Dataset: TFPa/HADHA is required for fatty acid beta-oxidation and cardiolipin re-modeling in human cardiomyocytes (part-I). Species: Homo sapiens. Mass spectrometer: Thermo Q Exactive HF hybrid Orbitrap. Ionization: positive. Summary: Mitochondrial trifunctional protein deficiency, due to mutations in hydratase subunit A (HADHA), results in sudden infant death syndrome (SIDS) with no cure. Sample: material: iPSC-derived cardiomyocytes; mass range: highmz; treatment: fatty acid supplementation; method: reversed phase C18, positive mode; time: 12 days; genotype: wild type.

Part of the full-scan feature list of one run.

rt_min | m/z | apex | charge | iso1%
3.35 | 1341.5458 | 5.4e4 | - | -
3.35 | 1404.9840 | 5.3e4 | - | -
3.35 | 1843.3157 | 5.1e4 | - | -
3.35 | 1376.9985 | 5.0e4 | - | -
3.35 | 1393.0191 | 4.5e4 | - | -
3.36 | 1297.6285 | 4.4e5 | 1 | 93
3.36 | 1908.6278 | 1.5e5 | 1 | 88
3.41 | 1256.9067 | 4.7e4 | 1 | 67
3.42 | 1212.8802 | 6.0e4 | 1 | 69
3.75 | 1431.8321 | 4.5e4 | 1 | 93
3.75 | 1824.6757 | 1.1e5 | 1 | 67
3.75 | 1341.6409 | 4.8e4 | 1 | 82
3.76 | 1313.6094 | 1.3e5 | 1 | 83
3.76 | 1823.6723 | 9.6e4 | - | -
3.76 | 1201.4839 | 4.5e4 | 1 | 82
3.76 | 1826.6802 | 4.1e4 | 1 | 41
3.76 | 1419.8318 | 4.7e4 | 1 | 102
3.83 | 1605.9581 | 4.0e4 | 1 | 91
3.83 | 1633.9942 | 3.3e5 | 1 | 95
3.83 | 1612.0125 | 2.7e5 | 1 | 100
3.83 | 1713.9356 | 9.8e4 | 1 | 100
3.83 | 1771.8931 | 5.4e4 | 1 | 94
3.83 | 1583.9770 | 5.4e4 | 1 | 99
3.83 | 1649.9599 | 4.9e4 | 1 | 77
3.83 | 1561.9928 | 4.7e4 | 1 | 98
3.83 | 1247.7298 | 4.4e4 | 2 | 141
3.83 | 1305.6892 | 4.2e4 | 2 | 119
3.83 | 1775.9121 | 4.1e4 | 1 | 78
3.84 | 1655.9768 | 2.5e5 | 1 | 108
3.84 | 1656.4775 | 4.3e4 | 1 | 82
3.84 | 1276.7089 | 4.2e4 | 2 | 148
3.89 | 1615.0376 | 8.6e4 | 1 | 54
3.89 | 1211.7278 | 1.1e5 | 2 | 136
3.89 | 1592.0496 | 6.2e4 | 1 | 57
3.89 | 1619.9655 | 6.0e4 | 2 | 119
3.89 | 1693.9505 | 5.4e4 | - | -
3.89 | 1634.4514 | 5.4e4 | 2 | 134
3.89 | 1645.9458 | 4.7e4 | 1 | 73
3.89 | 1649.4558 | 4.2e4 | 2 | 112
3.89 | 1298.6610 | 4.1e4 | 1 | 124
